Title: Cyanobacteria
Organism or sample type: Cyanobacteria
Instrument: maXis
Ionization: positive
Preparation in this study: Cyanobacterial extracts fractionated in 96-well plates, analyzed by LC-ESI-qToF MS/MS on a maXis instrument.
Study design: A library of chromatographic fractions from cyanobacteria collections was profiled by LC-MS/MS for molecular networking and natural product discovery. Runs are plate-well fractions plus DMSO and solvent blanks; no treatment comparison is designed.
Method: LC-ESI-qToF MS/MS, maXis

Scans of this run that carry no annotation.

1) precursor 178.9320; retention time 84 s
90.943 : 81
97.993 : 89
98.990 : 81
101.003 : 1000
107.003 : 78
107.996 : 85
117.003 : 179
117.997 : 68
134.954 : 71
137.006 : 95
138.002 : 71
140.896 : 71
141.002 : 79
146.005 : 87
147.007 : 175
159.006 : 76
159.971 : 76
162.975 : 144

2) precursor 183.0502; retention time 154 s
95.051 : 274
97.968 : 1000
99.043 : 263
101.003 : 247
111.952 : 316
113.964 : 463
121.047 : 289
135.116 : 253
140.046 : 353
140.997 : 342
141.957 : 847
143.995 : 268
155.073 : 279
159.008 : 353
162.995 : 274
167.975 : 326
169.049 : 284
169.938 : 289

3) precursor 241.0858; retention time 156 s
97.067 : 308
110.095 : 492
128.119 : 283
137.012 : 288
138.992 : 259
142.119 : 278
162.975 : 1000
164.068 : 249
177.121 : 259
179.968 : 263
180.091 : 263
180.985 : 293
182.990 : 263
183.035 : 273
208.075 : 259
215.064 : 293
218.112 : 259
228.932 : 249

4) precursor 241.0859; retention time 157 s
133.091 : 602
145.097 : 455
147.076 : 500
152.008 : 579
155.077 : 523
162.972 : 1000
163.074 : 625
167.066 : 534
172.100 : 557
179.993 : 579
180.983 : 659
201.064 : 557
205.090 : 477
216.051 : 466
221.196 : 466
223.070 : 523
239.005 : 523
239.087 : 455

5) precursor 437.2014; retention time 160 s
138.100 : 284
165.041 : 290
179.113 : 669
185.100 : 349
241.107 : 1000
242.114 : 296
244.029 : 296
249.030 : 290
253.046 : 361
340.136 : 314
347.187 : 438
362.034 : 319
369.190 : 385
374.234 : 296
396.081 : 361
397.726 : 349
404.180 : 314
435.181 : 473

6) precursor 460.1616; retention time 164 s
127.044 : 106
215.029 : 76
236.082 : 75
241.105 : 1000
242.107 : 90
245.074 : 83
248.129 : 81
255.056 : 75
256.064 : 78
285.055 : 99
292.191 : 200
312.132 : 93
334.065 : 76
395.230 : 84
422.159 : 93
424.131 : 81
436.919 : 80
444.147 : 118

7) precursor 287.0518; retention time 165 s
131.076 : 573
148.111 : 740
150.095 : 562
163.147 : 562
180.989 : 625
185.051 : 916
209.114 : 698
210.119 : 948
229.031 : 614
234.949 : 573
239.129 : 614
248.101 : 614
256.160 : 813
258.093 : 573
260.094 : 573
269.117 : 646
274.094 : 594
285.088 : 1000

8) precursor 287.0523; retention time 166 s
144.104 : 296
149.098 : 290
161.060 : 296
171.081 : 335
173.096 : 500
174.962 : 307
179.126 : 301
190.124 : 625
193.049 : 699
209.112 : 290
213.040 : 1000
222.040 : 296
222.098 : 301
227.018 : 296
245.080 : 301
246.887 : 296
285.091 : 500
285.297 : 347

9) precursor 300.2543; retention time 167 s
101.011 : 246
140.144 : 454
141.052 : 239
162.973 : 254
198.082 : 308
220.103 : 262
222.110 : 1000
223.113 : 515
225.107 : 273
241.101 : 288
263.099 : 339
266.200 : 250
281.173 : 250
283.178 : 327
284.205 : 265
285.139 : 312
291.765 : 443
298.153 : 319

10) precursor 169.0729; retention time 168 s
97.067 : 331
110.111 : 441
111.040 : 426
111.080 : 338
115.021 : 360
123.080 : 338
123.115 : 346
124.028 : 397
125.061 : 610
125.095 : 316
126.066 : 1000
129.037 : 346
133.037 : 323
138.039 : 456
143.003 : 338
149.095 : 331
153.053 : 412
167.027 : 331

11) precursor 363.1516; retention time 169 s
98.978 : 214
100.078 : 224
119.045 : 244
131.083 : 261
135.070 : 231
154.086 : 264
181.102 : 298
193.104 : 231
204.967 : 227
232.173 : 258
260.170 : 247
276.158 : 294
278.177 : 298
344.185 : 338
345.177 : 251
346.199 : 314
347.197 : 231
361.160 : 1000

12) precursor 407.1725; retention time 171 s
108.082 : 90
129.069 : 75
137.059 : 75
150.092 : 69
168.096 : 75
179.070 : 90
182.120 : 80
201.095 : 93
226.162 : 101
241.110 : 75
242.156 : 184
244.169 : 1000
245.175 : 80
354.178 : 83
373.193 : 72
404.180 : 84
405.131 : 86
405.193 : 105

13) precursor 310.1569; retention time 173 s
99.046 : 106
113.058 : 109
133.082 : 87
147.117 : 139
154.085 : 128
171.105 : 90
182.089 : 115
193.016 : 112
197.118 : 107
201.137 : 94
224.135 : 135
241.105 : 104
248.136 : 125
250.159 : 1000
251.161 : 382
291.198 : 203
292.191 : 137
308.198 : 84

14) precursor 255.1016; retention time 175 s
117.065 : 323
135.081 : 317
135.897 : 335
140.107 : 1000
147.121 : 360
168.065 : 553
169.068 : 323
171.099 : 348
182.113 : 708
183.137 : 366
185.132 : 478
186.159 : 385
187.162 : 354
214.047 : 323
217.159 : 354
228.090 : 335
230.120 : 342
253.108 : 472

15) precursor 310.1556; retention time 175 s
115.055 : 248
124.122 : 248
127.098 : 239
145.042 : 239
146.072 : 230
165.071 : 239
165.089 : 239
179.121 : 244
196.112 : 230
211.145 : 244
226.168 : 244
247.131 : 235
250.156 : 1000
250.838 : 274
251.159 : 270
270.146 : 348
291.195 : 483
308.150 : 330

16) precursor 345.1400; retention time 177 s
93.067 : 349
116.073 : 307
139.071 : 328
147.080 : 302
151.111 : 349
155.071 : 481
160.124 : 318
181.083 : 392
183.063 : 460
231.101 : 376
249.127 : 302
251.168 : 360
261.183 : 312
279.214 : 307
307.202 : 423
329.137 : 370
343.147 : 1000
343.215 : 392

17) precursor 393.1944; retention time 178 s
149.024 : 747
161.095 : 294
168.078 : 441
169.052 : 245
179.067 : 310
181.086 : 322
215.106 : 319
226.045 : 282
261.154 : 298
306.129 : 310
309.098 : 376
310.115 : 735
328.188 : 282
333.201 : 314
346.198 : 306
359.224 : 298
376.220 : 306
391.209 : 1000

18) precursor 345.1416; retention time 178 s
139.048 : 342
151.040 : 335
154.087 : 354
173.143 : 348
179.068 : 360
185.086 : 342
204.117 : 385
211.111 : 367
220.102 : 360
241.131 : 509
251.109 : 335
267.052 : 342
291.218 : 360
293.116 : 335
301.178 : 435
311.159 : 516
331.173 : 335
343.150 : 1000

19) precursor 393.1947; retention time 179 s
138.091 : 327
165.099 : 274
207.083 : 332
219.097 : 354
247.103 : 323
259.171 : 301
274.173 : 296
277.103 : 305
279.150 : 345
311.088 : 314
312.195 : 367
315.108 : 571
319.150 : 292
333.208 : 527
349.240 : 288
359.216 : 416
376.237 : 332
391.204 : 1000

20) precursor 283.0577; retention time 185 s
87.901 : 394
110.105 : 379
131.086 : 417
137.096 : 394
157.103 : 394
161.042 : 439
170.112 : 379
175.117 : 386
175.152 : 439
178.055 : 417
193.085 : 417
222.058 : 401
229.134 : 447
235.181 : 379
239.091 : 1000
251.125 : 401
264.073 : 424
281.134 : 909

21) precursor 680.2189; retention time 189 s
116.072 : 125
124.039 : 124
224.049 : 210
244.133 : 375
245.141 : 158
276.164 : 146
280.113 : 154
288.160 : 130
329.165 : 142
331.191 : 134
344.142 : 309
373.202 : 246
662.258 : 1000
663.263 : 332
664.255 : 739
665.268 : 222
666.256 : 309
678.337 : 141

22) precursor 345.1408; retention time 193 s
130.085 : 406
145.100 : 424
153.058 : 271
169.050 : 336
183.069 : 328
195.119 : 315
203.066 : 262
240.138 : 297
245.080 : 271
271.131 : 262
291.199 : 266
315.218 : 266
326.199 : 275
328.166 : 1000
329.176 : 284
330.167 : 498
343.149 : 306
343.223 : 332

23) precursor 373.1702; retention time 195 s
135.081 : 146
157.103 : 224
162.051 : 211
185.059 : 148
219.056 : 146
257.112 : 158
271.125 : 171
275.121 : 286
296.151 : 163
301.139 : 173
315.157 : 168
315.193 : 281
335.204 : 146
341.173 : 736
343.178 : 146
355.188 : 357
362.212 : 171
371.182 : 1000

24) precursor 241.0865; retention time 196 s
105.066 : 510
131.081 : 670
144.100 : 440
146.072 : 440
154.067 : 440
154.134 : 450
157.105 : 530
162.990 : 480
179.105 : 490
181.054 : 500
182.082 : 1000
194.123 : 590
201.154 : 450
203.107 : 770
211.048 : 450
219.091 : 450
221.149 : 460
223.128 : 790

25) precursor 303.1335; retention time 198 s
97.065 : 1000
109.101 : 675
120.079 : 735
133.105 : 663
147.081 : 651
155.084 : 940
175.151 : 675
201.077 : 735
202.064 : 711
213.090 : 928
233.147 : 687
235.068 : 735
241.116 : 759
243.133 : 844
285.148 : 735
287.162 : 639
301.142 : 844
301.213 : 940

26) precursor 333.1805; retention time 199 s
119.083 : 102
133.101 : 96
137.057 : 78
145.103 : 84
147.076 : 81
147.115 : 76
155.071 : 77
159.113 : 84
161.131 : 118
171.115 : 116
183.115 : 136
257.074 : 76
257.149 : 71
299.166 : 71
313.181 : 105
315.158 : 107
331.148 : 119
331.189 : 1000

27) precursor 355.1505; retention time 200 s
132.081 : 459
134.061 : 459
139.074 : 468
143.082 : 505
146.110 : 550
159.086 : 550
162.096 : 550
171.068 : 541
216.056 : 605
221.059 : 587
223.117 : 495
235.102 : 468
277.136 : 697
352.213 : 468
353.134 : 624
353.172 : 771
353.191 : 1000
353.240 : 862

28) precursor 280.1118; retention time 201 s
132.905 : 199
162.982 : 199
172.075 : 249
176.070 : 505
182.102 : 216
203.101 : 256
207.103 : 239
208.115 : 266
210.090 : 495
223.095 : 213
234.127 : 272
235.135 : 269
237.112 : 621
238.117 : 242
251.131 : 229
252.136 : 1000
253.142 : 382
278.092 : 272

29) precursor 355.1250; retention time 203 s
149.022 : 724
180.103 : 383
181.087 : 473
181.108 : 581
201.088 : 581
258.123 : 605
259.137 : 383
267.169 : 455
279.066 : 455
295.139 : 401
301.216 : 503
315.157 : 461
333.167 : 425
335.251 : 437
337.206 : 455
339.196 : 677
353.180 : 1000
353.234 : 443

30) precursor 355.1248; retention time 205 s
134.103 : 486
137.061 : 309
146.079 : 429
149.020 : 583
157.108 : 309
164.040 : 411
183.076 : 309
213.083 : 297
257.113 : 309
258.120 : 1000
259.126 : 526
270.166 : 371
271.184 : 309
335.087 : 303
337.173 : 326
347.152 : 600
353.167 : 577
353.235 : 331

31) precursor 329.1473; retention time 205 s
131.079 : 216
141.066 : 234
152.953 : 212
164.869 : 234
168.081 : 225
169.084 : 473
197.114 : 243
211.108 : 257
213.134 : 234
214.994 : 252
253.074 : 212
260.170 : 230
281.208 : 225
283.087 : 221
286.276 : 266
311.159 : 257
313.185 : 239
327.158 : 1000

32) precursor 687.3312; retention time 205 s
258.122 : 87
259.125 : 44
266.169 : 41
315.193 : 38
352.179 : 35
355.152 : 1000
355.188 : 636
356.155 : 190
356.192 : 187
357.159 : 35
357.198 : 43
361.236 : 37
363.177 : 36
365.195 : 50
373.196 : 44
375.211 : 37
411.181 : 38
433.118 : 35

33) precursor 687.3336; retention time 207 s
233.111 : 58
258.122 : 113
266.166 : 43
293.159 : 47
343.193 : 46
352.157 : 71
355.151 : 1000
355.187 : 803
356.152 : 236
356.188 : 245
357.161 : 107
357.205 : 54
358.210 : 65
359.214 : 76
369.168 : 58
375.214 : 69
388.160 : 43
687.327 : 49

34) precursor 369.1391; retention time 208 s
109.066 : 355
121.066 : 280
125.058 : 345
129.073 : 320
142.091 : 295
151.080 : 300
153.052 : 485
182.118 : 435
188.091 : 395
223.166 : 380
259.092 : 470
263.165 : 280
292.218 : 410
334.233 : 315
351.213 : 395
352.251 : 600
366.181 : 285
367.201 : 1000

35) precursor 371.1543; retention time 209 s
130.085 : 247
147.118 : 263
153.132 : 284
187.107 : 346
190.060 : 564
194.024 : 267
211.047 : 292
211.132 : 362
259.095 : 1000
260.098 : 428
267.126 : 247
275.201 : 432
301.223 : 239
330.210 : 239
352.250 : 329
367.208 : 292
368.179 : 354
369.170 : 930

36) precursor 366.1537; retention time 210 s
99.079 : 387
145.097 : 432
164.066 : 393
165.051 : 645
168.078 : 793
182.056 : 419
183.068 : 1000
188.089 : 722
200.068 : 484
204.040 : 407
239.096 : 780
241.159 : 471
249.086 : 503
263.161 : 509
305.177 : 619
331.188 : 690
346.158 : 477
364.182 : 974

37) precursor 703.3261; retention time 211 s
190.059 : 229
191.154 : 41
259.069 : 35
352.193 : 38
355.188 : 342
356.189 : 104
359.220 : 37
366.171 : 57
367.187 : 70
368.179 : 198
369.168 : 228
370.170 : 75
371.182 : 1000
372.188 : 179
373.197 : 149
374.201 : 60
401.208 : 37
689.302 : 42

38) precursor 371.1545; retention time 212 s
141.070 : 115
186.083 : 119
190.059 : 1000
191.062 : 175
201.117 : 115
205.072 : 180
217.128 : 124
241.153 : 117
250.051 : 139
259.084 : 148
260.098 : 117
265.141 : 119
268.132 : 139
310.152 : 124
329.174 : 207
338.241 : 117
355.191 : 130
369.170 : 252

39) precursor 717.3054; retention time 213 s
204.038 : 131
218.053 : 74
259.057 : 551
260.061 : 135
351.171 : 64
355.190 : 151
365.232 : 74
368.163 : 69
369.168 : 79
371.181 : 519
372.187 : 151
384.133 : 74
385.160 : 1000
385.218 : 110
386.162 : 418
387.172 : 114
389.116 : 87
389.189 : 83

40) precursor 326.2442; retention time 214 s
117.070 : 71
121.101 : 70
136.073 : 74
146.081 : 1000
147.089 : 81
164.078 : 115
187.064 : 71
199.109 : 98
227.106 : 193
229.123 : 70
260.165 : 77
267.276 : 101
273.186 : 93
286.124 : 74
286.281 : 70
290.180 : 77
308.195 : 74
324.143 : 93

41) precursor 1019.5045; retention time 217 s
355.188 : 1000
356.193 : 260
357.194 : 56
687.389 : 272
688.388 : 167
689.387 : 54

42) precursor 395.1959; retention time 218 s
115.083 : 38
121.104 : 37
155.069 : 32
168.076 : 36
221.118 : 46
283.207 : 41
291.134 : 39
299.200 : 45
317.210 : 97
318.213 : 41
319.219 : 49
332.234 : 133
352.176 : 54
355.188 : 1000
356.190 : 337
365.214 : 41
393.207 : 59
393.258 : 41

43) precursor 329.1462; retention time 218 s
109.066 : 214
113.063 : 159
125.058 : 312
126.068 : 237
126.091 : 227
140.084 : 234
151.075 : 232
153.056 : 690
154.061 : 287
161.131 : 141
164.079 : 224
168.077 : 816
169.086 : 1000
181.089 : 312
206.098 : 149
211.100 : 189
224.101 : 161
251.140 : 174

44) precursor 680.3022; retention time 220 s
168.079 : 164
169.085 : 138
207.118 : 117
276.074 : 129
333.203 : 138
334.205 : 121
345.242 : 125
346.140 : 160
347.187 : 220
348.157 : 1000
348.216 : 164
349.163 : 179
349.200 : 270
350.169 : 250
350.204 : 153
351.157 : 197
353.182 : 168
355.188 : 501

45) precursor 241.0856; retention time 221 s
97.075 : 119
127.074 : 119
149.037 : 170
153.126 : 119
162.975 : 350
177.132 : 124
179.145 : 127
180.137 : 140
180.981 : 121
185.048 : 121
187.100 : 140
188.157 : 129
194.162 : 148
196.096 : 148
199.063 : 137
212.872 : 154
216.938 : 129
239.163 : 1000

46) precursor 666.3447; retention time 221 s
135.116 : 75
139.107 : 80
145.102 : 131
201.098 : 89
259.181 : 78
259.207 : 75
319.185 : 84
319.223 : 127
329.181 : 84
333.204 : 1000
334.200 : 422
335.203 : 171
337.239 : 81
338.146 : 83
349.950 : 78
437.186 : 109
453.208 : 81
556.337 : 78

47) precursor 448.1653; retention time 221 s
123.120 : 48
139.078 : 44
150.125 : 42
157.020 : 50
158.037 : 39
190.060 : 167
209.049 : 39
245.080 : 63
253.074 : 45
269.127 : 91
287.141 : 81
288.144 : 41
371.181 : 1000
372.183 : 284
373.188 : 49
394.216 : 65
410.254 : 42
432.193 : 45

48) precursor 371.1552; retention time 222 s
190.060 : 1000
191.064 : 138
245.079 : 88
353.173 : 34
354.175 : 31

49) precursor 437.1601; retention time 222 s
169.081 : 195
176.059 : 195
181.097 : 203
185.086 : 199
190.056 : 355
191.065 : 199
201.087 : 246
203.103 : 199
223.095 : 242
280.146 : 184
317.228 : 203
357.203 : 242
370.246 : 184
371.181 : 1000
372.191 : 273
395.183 : 250
434.271 : 195
435.283 : 281

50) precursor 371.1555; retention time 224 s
187.106 : 37
190.061 : 1000
191.064 : 139
208.071 : 49
218.093 : 31
219.061 : 37
245.078 : 467
246.083 : 82
259.095 : 162
263.088 : 36
325.179 : 46
339.158 : 62
353.172 : 81
354.179 : 116

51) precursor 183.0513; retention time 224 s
95.045 : 372
97.967 : 651
98.972 : 364
109.060 : 364
112.048 : 488
112.952 : 372
127.081 : 341
137.058 : 333
138.065 : 349
139.039 : 341
140.047 : 1000
140.958 : 341
141.961 : 380
142.058 : 349
147.043 : 380
155.069 : 659
170.039 : 356
180.984 : 364

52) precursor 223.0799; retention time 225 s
107.088 : 224
109.028 : 160
109.062 : 177
121.066 : 378
135.083 : 340
148.111 : 157
149.058 : 439
149.081 : 157
157.063 : 166
163.076 : 1000
165.057 : 259
191.071 : 759
194.992 : 189
195.102 : 238
205.088 : 299
207.032 : 166
211.154 : 172
213.003 : 195

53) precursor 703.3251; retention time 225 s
168.077 : 183
170.081 : 94
190.059 : 97
245.079 : 96
349.204 : 117
350.203 : 211
351.203 : 129
352.207 : 103
353.171 : 503
354.177 : 318
355.189 : 1000
356.189 : 264
357.132 : 122
357.205 : 208
358.136 : 114
371.182 : 939
372.184 : 220
373.206 : 97

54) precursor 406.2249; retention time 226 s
137.101 : 405
139.041 : 457
160.107 : 578
167.035 : 465
219.085 : 457
248.032 : 405
259.098 : 457
269.111 : 586
276.111 : 543
283.140 : 440
285.095 : 414
292.088 : 457
306.138 : 1000
310.149 : 431
322.155 : 405
366.202 : 431
377.682 : 509
403.376 : 431

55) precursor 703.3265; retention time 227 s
168.077 : 190
169.078 : 160
190.061 : 218
223.092 : 142
318.170 : 95
349.201 : 456
350.205 : 658
351.205 : 323
353.173 : 932
354.174 : 318
355.186 : 827
356.186 : 123
357.132 : 244
357.200 : 327
371.182 : 1000
372.187 : 435
437.193 : 96
701.364 : 94

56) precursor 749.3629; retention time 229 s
190.060 : 213
222.111 : 117
349.204 : 141
371.180 : 129
396.188 : 110
397.197 : 113
398.196 : 139
399.210 : 257
401.230 : 255
402.232 : 118
403.182 : 82
404.243 : 96
405.188 : 127
405.249 : 174
406.259 : 1000
419.251 : 85
437.197 : 299
575.271 : 110

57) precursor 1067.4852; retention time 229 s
190.061 : 49
245.079 : 142
259.094 : 39
371.183 : 1000
372.186 : 239
373.189 : 37
719.375 : 365
720.380 : 163
721.380 : 33

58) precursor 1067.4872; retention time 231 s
245.078 : 146
259.093 : 31
371.183 : 1000
372.186 : 180
719.375 : 353
720.380 : 167
721.383 : 43

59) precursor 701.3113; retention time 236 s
149.045 : 46
190.062 : 57
245.076 : 68
307.081 : 46
339.168 : 52
353.172 : 466
354.175 : 99
355.182 : 134
356.190 : 101
357.192 : 50
371.183 : 1000
372.188 : 184
373.192 : 202
374.202 : 53
375.132 : 56
375.214 : 86
377.246 : 43
436.209 : 48

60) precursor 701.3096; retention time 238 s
158.054 : 108
168.078 : 98
181.056 : 98
187.032 : 91
245.080 : 140
291.025 : 90
353.174 : 699
354.174 : 217
355.186 : 244
368.213 : 113
369.160 : 300
371.184 : 1000
372.188 : 127
373.199 : 193
375.177 : 91
375.213 : 157
376.218 : 108
420.909 : 95

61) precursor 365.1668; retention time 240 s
93.073 : 75
119.091 : 111
153.091 : 82
177.130 : 80
201.092 : 71
211.096 : 208
212.096 : 119
216.139 : 71
243.212 : 75
258.106 : 79
263.081 : 83
281.165 : 74
285.222 : 97
305.174 : 1000
306.183 : 244
332.193 : 149
333.209 : 80
363.216 : 193

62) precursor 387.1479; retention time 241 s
94.072 : 99
120.083 : 99
183.062 : 110
191.067 : 105
193.055 : 101
198.191 : 95
220.138 : 124
229.126 : 130
233.041 : 163
261.072 : 1000
262.073 : 172
273.111 : 97
327.210 : 97
339.212 : 103
350.215 : 120
355.149 : 159
359.106 : 128
385.299 : 114

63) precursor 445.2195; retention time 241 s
110.024 : 333
133.061 : 307
178.062 : 427
180.107 : 320
223.132 : 393
224.108 : 320
231.111 : 313
264.927 : 347
273.150 : 427
311.215 : 400
325.215 : 607
356.145 : 333
369.165 : 919
371.038 : 400
383.219 : 520
385.241 : 1000
386.234 : 413
443.238 : 646

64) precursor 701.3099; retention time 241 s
119.087 : 63
135.003 : 58
223.099 : 101
353.171 : 1000
353.971 : 59
354.175 : 231
355.184 : 187
365.099 : 57
369.165 : 97
370.150 : 115
371.182 : 401
372.179 : 166
373.203 : 57
375.134 : 85
375.176 : 96
375.212 : 98
376.249 : 78
641.998 : 61

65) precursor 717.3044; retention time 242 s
156.100 : 109
261.075 : 354
337.170 : 85
343.223 : 113
353.173 : 900
355.184 : 105
369.164 : 273
370.175 : 89
375.129 : 83
384.138 : 114
385.235 : 183
386.137 : 113
386.243 : 202
387.178 : 1000
387.247 : 116
388.182 : 384
389.185 : 120
461.241 : 117

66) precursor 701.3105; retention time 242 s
131.090 : 59
319.180 : 60
331.191 : 111
341.208 : 111
353.172 : 1000
354.176 : 306
355.186 : 138
356.188 : 74
369.170 : 101
370.168 : 74
371.184 : 383
372.187 : 58
373.195 : 90
374.189 : 62
375.136 : 106
375.176 : 103
375.220 : 95
683.329 : 63

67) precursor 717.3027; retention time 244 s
175.091 : 84
206.054 : 104
259.095 : 112
261.074 : 526
353.173 : 532
354.175 : 214
355.157 : 123
369.166 : 203
384.130 : 142
385.132 : 97
385.233 : 379
386.203 : 101
387.178 : 1000
388.181 : 383
389.191 : 224
390.195 : 134
391.205 : 101
715.329 : 89

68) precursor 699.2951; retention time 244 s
203.109 : 57
243.102 : 58
245.074 : 77
269.128 : 58
278.122 : 57
353.172 : 1000
354.176 : 439
355.184 : 151
356.182 : 70
369.167 : 212
370.206 : 69
371.182 : 469
372.193 : 146
373.190 : 167
387.197 : 60
427.223 : 54
566.022 : 57
695.333 : 61

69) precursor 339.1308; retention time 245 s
117.070 : 496
120.080 : 235
131.086 : 240
167.020 : 223
171.139 : 294
173.131 : 353
195.056 : 227
201.132 : 227
226.100 : 219
233.087 : 227
245.107 : 227
268.123 : 219
287.058 : 227
291.158 : 219
320.203 : 1000
321.199 : 315
337.208 : 244
337.240 : 588

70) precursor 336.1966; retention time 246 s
115.038 : 207
125.058 : 151
126.067 : 226
131.088 : 126
145.102 : 312
161.144 : 122
168.079 : 346
169.085 : 549
170.092 : 153
171.100 : 128
183.121 : 132
184.035 : 122
194.092 : 124
245.111 : 170
281.206 : 140
320.200 : 180
333.199 : 233
334.207 : 1000

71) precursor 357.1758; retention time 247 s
135.116 : 111
141.059 : 128
157.100 : 116
175.009 : 108
195.134 : 111
205.087 : 121
211.137 : 145
227.099 : 116
231.144 : 121
239.161 : 108
245.112 : 130
253.002 : 128
257.161 : 123
257.196 : 118
296.680 : 135
299.197 : 123
303.195 : 135
355.188 : 1000

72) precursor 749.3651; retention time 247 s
193.093 : 38
261.075 : 159
306.126 : 39
325.216 : 102
331.162 : 61
339.152 : 37
357.201 : 85
357.250 : 37
385.148 : 40
385.235 : 1000
386.238 : 384
387.176 : 320
387.239 : 49
388.178 : 85
400.221 : 46
401.196 : 38
404.238 : 86
620.262 : 38

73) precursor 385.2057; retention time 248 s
147.115 : 136
149.131 : 81
189.166 : 104
191.023 : 77
206.056 : 215
217.046 : 77
219.063 : 91
222.162 : 103
244.075 : 91
261.073 : 1000
262.076 : 170
316.672 : 100
325.213 : 205
355.146 : 186
369.165 : 95
370.179 : 98
371.241 : 78
383.218 : 87

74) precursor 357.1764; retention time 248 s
107.049 : 188
131.093 : 239
137.097 : 209
165.087 : 201
199.850 : 184
201.087 : 278
224.078 : 197
245.133 : 218
252.116 : 218
257.159 : 282
263.084 : 188
270.117 : 201
281.182 : 201
283.167 : 244
286.134 : 261
319.187 : 201
341.201 : 201
355.189 : 1000
